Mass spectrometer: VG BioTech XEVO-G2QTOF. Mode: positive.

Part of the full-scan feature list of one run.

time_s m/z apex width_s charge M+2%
210 225.156 3.5e2 1 - -
210 137.096 5.8e2 2 - -
210 425.163 3.9e2 1 - -
211 147.045 4.3e2 1 - -
211 189.131 3.4e2 1 - -
211 112.019 4.2e2 1 - -
211 215.072 4.3e2 1 - -
211 197.119 5.2e2 2 1 -
211 197.117 8.7e2 2 - -
212 111.021 7.6e2 2 - -
212 147.043 3.9e2 3 - -
213 237.191 5.1e2 2 - -
214 237.186 4.6e2 1 - -
214 110.020 5.7e2 2 - -
214 421.149 4.0e2 2 - -
215 163.040 6.0e2 2 - -
216 177.054 3.8e2 3 - -
216 236.183 6.7e2 1 - -
217 236.187 5.2e2 1 - -
217 130.965 5.7e2 1 - -
217 186.954 4.2e2 3 - -
218 517.135 6.3e2 3 - -
218 325.074 4.6e2 1 - -
218 141.090 6.1e2 3 - -
218 384.223 4.6e2 1 - -
219 325.072 4.8e2 2 - -
219 443.293 4.6e2 2 1 -
219 128.955 3.9e2 2 - -
219 186.958 4.2e2 2 - -
220 443.302 4.8e2 2 - -
220 158.003 7.1e2 18 - -
220 177.056 6.1e2 3 - -
220 186.955 3.6e2 1 - -
220 330.197 3.4e2 1 - -
221 169.978 5.1e2 6 - -
221 535.143 3.8e2 3 - -
221 330.189 4.2e2 1 - -
221 373.076 3.5e2 1 - -
222 158.007 5.7e2 1 - -
222 110.020 5.3e2 5 - -
222 219.150 4.6e2 1 - -
222 434.204 4.5e2 3 - -
222 343.084 6.1e2 2 - -
222 163.042 4.2e2 3 - -
222 434.196 4.1e2 1 - -
222 373.067 4.0e2 1 - -
223 455.135 5.6e2 2 - -
224 186.958 4.4e2 3 - -
224 130.967 7.0e2 2 - -
225 169.974 4.3e2 1 - -
225 933.257 5.3e2 1 - -
225 209.156 4.1e2 1 - -
226 130.965 4.4e2 1 - -
226 365.132 4.1e2 1 - -
226 186.954 3.4e2 3 - -
226 224.165 5.7e2 3 - -
226 158.009 3.8e2 1 - -
226 933.267 4.4e2 1 - -
227 295.104 4.6e2 1 - -
227 365.136 4.1e2 1 - -
227 128.953 3.6e2 2 - -
228 224.167 4.9e2 1 - -
228 448.111 3.8e2 1 - -
229 197.118 5.9e2 3 - -
229 169.981 5.6e2 1 - -
230 111.021 7.8e2 4 - -
230 163.041 3.7e2 1 - -
230 186.955 4.3e2 1 - -
231 128.951 4.6e2 3 - -
231 567.184 4.2e2 2 1 -
231 128.949 3.9e2 1 - -
232 365.133 5.8e2 3 - -
232 648.216 4.1e2 1 - -
232 128.952 5.3e2 2 - -
232 112.018 4.7e2 2 - -
232 169.978 4.7e2 4 - -
233 225.147 4.8e2 1 - -
233 207.139 7.0e2 1 - -
233 123.082 4.1e2 2 - -
233 664.079 3.8e2 0 - -
233 225.151 5.8e2 1 - -
234 649.128 9.3e2 1 1 -
234 305.054 5.3e2 1 - -
234 664.072 4.1e2 1 - -
234 614.169 9.4e2 3 - -
234 649.116 8.8e2 3 - -
235 302.041 4.5e2 2 - -
235 630.130 3.6e2 2 - -
235 665.086 3.4e2 3 - -
235 1274.238 4.2e2 1 - -
235 519.023 3.9e2 2 - -
235 467.117 9.2e2 1 - -
235 450.117 6.6e2 1 - -
235 325.058 4.8e2 4 - -
235 664.074 3.4e2 1 - -
235 129.055 4.6e2 2 - -
235 630.141 3.6e2 1 - -
235 467.108 8.1e2 1 - -
236 158.007 4.8e2 1 - -
236 370.250 3.9e2 1 - -
236 450.114 4.5e2 1 - -
236 301.035 9.8e2 1 - -
236 186.957 4.5e2 2 - -
236 227.164 3.7e2 1 - -
237 163.133 5.1e2 2 - -
237 467.115 4.9e2 1 - -
237 370.249 4.1e2 1 - -
238 449.113 3.7e2 1 - -
238 128.950 4.7e2 1 - -
238 387.205 3.4e2 1 - -
238 186.956 3.6e2 2 - -
239 304.048 4.2e2 0 - -
239 252.091 4.4e2 2 - -
240 128.952 5.0e2 5 - -
241 110.020 5.4e2 1 - -
241 169.086 4.1e2 2 - -
242 169.980 5.3e2 3 - -
242 158.004 6.1e2 3 - -
243 611.158 6.2e2 1 - -
243 129.128 3.4e2 2 - -
243 130.967 5.5e2 7 - -
245 466.108 3.6e2 3 - -
245 289.059 3.9e2 1 - -
245 304.053 5.4e2 2 - -
245 433.113 5.2e2 1 1 -
245 633.121 9.3e2 1 1 -
246 227.169 4.2e2 1 1 -
246 112.018 4.4e2 3 - -
246 169.979 3.6e2 1 - -
246 633.110 3.4e2 2 - -
246 304.062 3.9e2 1 - -
246 617.144 3.5e2 1 - -
246 633.130 6.6e2 1 - -
248 111.021 8.6e2 12 - -
248 110.019 4.8e2 2 - -
248 169.978 5.7e2 3 - -
249 186.958 4.5e2 1 - -
249 288.064 5.1e2 0 - -
250 193.164 5.2e2 2 - -
251 649.089 3.6e2 2 - -
252 315.129 4.6e2 1 - -
252 451.109 7.5e2 1 - -
252 503.029 4.0e2 2 - -
252 633.122 9.7e2 4 - -
252 1243.235 3.7e2 1 - -
252 598.178 7.2e2 3 - -
252 317.062 4.9e2 4 - -
252 634.128 3.4e2 1 - -
252 209.156 3.6e2 2 - -
253 186.956 4.2e2 1 - -
253 177.056 4.2e2 1 - -
253 434.115 3.6e2 1 - -
254 597.164 6.8e2 1 - -
254 625.180 3.7e2 2 - -
254 177.055 5.5e2 1 - -
255 128.951 5.2e2 5 - -
256 186.957 3.8e2 1 - -
257 109.101 3.7e2 2 - -
257 197.118 6.8e2 3 - -
257 158.008 5.1e2 1 1 -
257 197.114 4.7e2 1 - -
257 371.207 7.0e2 3 - -
257 592.293 4.9e2 2 - -
257 592.303 5.0e2 1 1 -
258 130.008 3.6e2 2 - -
258 169.980 4.7e2 2 - -
258 449.098 3.7e2 1 - -
258 610.303 4.1e2 2 - -
258 449.118 4.0e2 1 - -
259 112.019 4.4e2 1 - -
260 169.980 4.4e2 1 - -
260 186.957 3.5e2 3 - -
261 110.020 4.4e2 3 - -
261 169.981 4.3e2 2 - -
261 254.151 5.5e2 0 - -
261 405.128 6.1e2 1 - -
262 595.168 3.7e2 1 - -
262 371.209 6.3e2 2 - -
262 469.262 3.7e2 3 - -
262 409.157 5.4e2 1 - -
262 585.234 5.9e2 2 - -
262 405.135 4.9e2 2 - -
262 288.057 4.3e2 1 - -
263 137.097 6.9e2 2 - -
263 169.086 8.3e2 2 - -
263 409.175 3.7e2 1 - -
263 169.090 3.8e2 1 - -
263 626.305 4.1e2 2 1 -
263 409.170 3.6e2 1 - -
264 130.967 4.7e2 4 - -
264 141.092 5.1e2 1 - -
264 158.003 7.0e2 7 - -
265 435.157 4.6e2 2 - -
265 130.007 3.9e2 1 - -
266 251.129 4.5e2 2 - -
266 648.219 3.8e2 1 - -
266 435.162 3.5e2 1 - -
266 169.978 6.3e2 4 - -
267 130.971 3.5e2 1 - -
268 186.958 3.9e2 3 - -
268 193.160 3.4e2 1 - -
268 592.296 5.2e2 1 1 -
268 371.209 3.5e2 4 - -
268 149.046 3.4e2 2 - -
268 110.020 4.5e2 3 - -
269 137.096 4.0e2 2 - -
269 141.094 3.9e2 1 - -
269 409.164 4.7e2 1 - -
269 169.979 4.8e2 2 - -
269 576.291 5.9e2 0 - -
270 130.009 3.5e2 0 - -
270 592.299 5.0e2 1 1 -
270 137.098 4.8e2 1 - -
270 175.146 5.9e2 1 - -
270 137.093 4.8e2 1 - -
270 409.163 4.1e2 1 - -
270 648.216 3.4e2 3 - -
270 469.147 4.7e2 1 - -
271 233.121 4.6e2 2 - -
271 592.291 4.9e2 2 - -
271 577.301 5.8e2 1 - -
271 374.226 4.4e2 1 - -
271 594.311 4.4e2 2 - -
271 212.174 9.0e2 1 - -
271 577.311 3.7e2 1 - -
272 215.108 3.5e2 1 - -
272 119.086 7.0e2 2 - -
272 739.350 6.9e2 2 1 -
272 130.966 6.1e2 1 - -
272 233.118 5.2e2 3 - -
273 374.224 5.0e2 1 - -
273 194.166 4.1e2 1 - -
273 109.102 4.2e2 3 - -
273 251.129 5.0e2 1 - -
273 624.300 4.9e2 1 1 -
273 606.262 3.8e2 1 - -
273 405.131 4.6e2 2 - -
273 624.285 8.5e2 4 - -
274 158.001 6.2e2 1 - -
274 551.224 3.7e2 3 - -
274 130.971 3.6e2 2 - -
274 169.978 5.6e2 4 - -
274 186.957 4.4e2 3 - -
274 110.020 6.2e2 2 - -
274 549.219 3.5e2 1 - -
274 592.304 3.9e2 1 - -
274 583.226 3.7e2 1 - -
275 169.973 3.8e2 1 - -
275 591.278 3.6e2 1 - -
275 592.277 4.3e2 1 - -
276 167.071 3.6e2 2 - -
276 549.221 4.1e2 1 1 -
276 624.297 4.3e2 1 - -
276 128.949 3.9e2 3 - -
277 423.199 5.6e2 1 - -
277 169.977 4.2e2 2 - -
277 158.004 6.6e2 9 - -
277 169.087 5.2e2 3 - -
278 592.287 7.1e2 2 1 -
278 505.211 5.1e2 0 - -
279 119.086 4.5e2 2 - -
279 505.206 4.8e2 1 - -
279 153.128 3.5e2 1 - -
279 128.952 4.9e2 3 - -
279 236.149 3.6e2 1 - -
279 128.949 3.5e2 1 - -
279 130.969 5.2e2 1 - -
280 608.281 9.5e2 1 - -
280 175.147 5.4e2 1 - -
280 236.139 3.6e2 1 - -
280 186.956 3.4e2 9 - -
280 592.305 3.8e2 2 - -
281 130.009 3.4e2 2 - -
281 590.281 5.1e2 2 - -
281 110.020 4.4e2 9 - -
282 407.260 9.1e2 3 - -
283 112.019 4.6e2 4 - -
283 453.260 3.8e2 2 - -
283 143.070 3.6e2 2 - -
283 533.223 7.0e2 3 1 -
283 407.248 4.7e2 1 - -
283 551.241 5.5e2 1 - -
283 130.965 4.1e2 1 - -
283 130.968 4.9e2 3 - -
284 551.223 5.7e2 1 1 -
284 130.007 4.5e2 2 - -
284 209.153 6.1e2 4 - -
284 192.149 3.4e2 1 - -
285 169.978 5.0e2 8 - -
285 458.210 5.6e2 1 - -
285 421.190 5.1e2 1 - -
285 130.968 4.6e2 1 - -
285 133.100 4.3e2 4 - -
285 609.294 3.5e2 1 - -
286 592.288 4.2e2 1 - -
286 610.305 4.7e2 1 1 -
286 608.292 8.5e2 3 - -
286 158.000 5.2e2 1 - -
286 186.959 3.5e2 1 - -
287 457.201 4.8e2 1 - -
287 453.261 3.9e2 1 - -
287 439.204 3.7e2 1 - -
287 569.232 4.2e2 1 - -
287 457.216 4.2e2 1 - -
287 191.142 3.8e2 1 - -
287 489.281 3.7e2 2 - -
287 453.268 6.3e2 1 - -
287 151.074 3.7e2 1 - -
288 187.095 5.7e2 1 - -
288 610.304 4.7e2 1 1 -
288 569.256 4.1e2 1 1 -
288 471.275 8.3e2 2 - -
288 169.977 4.5e2 3 - -
288 125.097 3.6e2 3 - -
288 569.230 5.0e2 1 - -
288 570.247 3.5e2 1 1 -
288 471.268 6.8e2 3 - -
288 606.292 4.7e2 1 1 -
289 438.204 5.9e2 1 - -
289 648.217 4.6e2 0 - -
289 624.288 8.5e2 1 1 -
289 438.187 8.2e2 2 - -
289 453.254 5.2e2 1 1 -
289 607.278 3.5e2 1 - -
290 130.966 5.0e2 1 - -
290 569.250 5.0e2 1 - -
290 438.196 8.3e2 2 - -
290 169.979 3.6e2 1 - -
290 624.272 6.4e2 2 - -
290 592.302 3.6e2 1 - -
290 439.190 5.3e2 1 - -
291 624.288 5.2e2 0 - -
291 457.209 3.5e2 1 - -
291 606.272 4.5e2 1 - -
291 209.153 3.8e2 1 - -
291 158.002 5.8e2 1 - -
291 191.142 7.7e2 2 - -
291 169.976 5.3e2 1 - -
291 441.299 4.3e2 2 - -
291 498.173 3.5e2 1 - -
291 439.208 4.3e2 1 - -
292 421.184 3.6e2 1 - -
292 593.308 5.4e2 1 - -
292 130.967 4.3e2 2 - -
292 457.208 4.6e2 1 1 -
292 461.234 4.8e2 2 - -
292 110.020 3.6e2 1 - -
292 504.290 3.8e2 1 - -
292 498.169 4.2e2 1 - -
293 423.196 3.7e2 2 - -
293 213.148 8.8e2 2 - -
293 592.284 6.5e2 1 - -
293 194.164 5.3e2 1 - -
293 109.101 4.9e2 1 - -
293 810.357 3.4e2 1 - -
293 504.280 5.3e2 3 - -
293 648.220 3.7e2 2 - -
294 130.964 3.5e2 1 - -
294 590.280 4.3e2 1 - -
294 130.009 4.1e2 1 - -
294 505.205 9.4e2 2 - -
294 484.276 6.1e2 2 - -
294 810.349 4.7e2 2 - -
295 590.272 4.5e2 2 - -
295 608.282 4.2e2 1 - -
295 423.293 4.8e2 1 - -
295 460.233 6.0e2 1 - -
295 191.147 4.0e2 1 - -
295 130.007 3.5e2 4 - -
296 441.297 5.9e2 2 - -
296 345.242 4.0e2 1 - -
296 441.302 6.8e2 1 1 -
296 327.227 4.8e2 1 - -
296 423.294 4.2e2 2 - -
296 484.269 3.8e2 1 - -
296 191.142 3.9e2 3 - -
296 157.159 4.2e2 2 - -
296 505.209 3.6e2 1 - -
296 459.216 6.3e2 1 - -
296 327.237 4.0e2 1 - -
297 484.275 3.4e2 1 - -
297 459.223 5.4e2 1 - -
297 169.977 4.6e2 1 - -
297 441.301 5.2e2 1 - -
297 130.968 5.1e2 1 - -
298 110.020 4.0e2 4 - -
298 379.162 3.8e2 1 - -
298 792.344 7.7e2 1 - -
298 441.312 4.8e2 1 - -
298 327.229 6.8e2 1 - -
298 794.344 3.6e2 1 - -
298 387.672 3.4e2 1 - -
298 606.253 7.6e2 2 - -
298 625.256 6.7e2 1 - -
298 576.297 5.6e2 1 - -
298 551.235 5.2e2 1 1 -
298 813.362 3.7e2 2 - -
298 813.350 4.4e2 2 - -
298 125.097 3.9e2 3 - -
299 130.968 4.5e2 1 - -
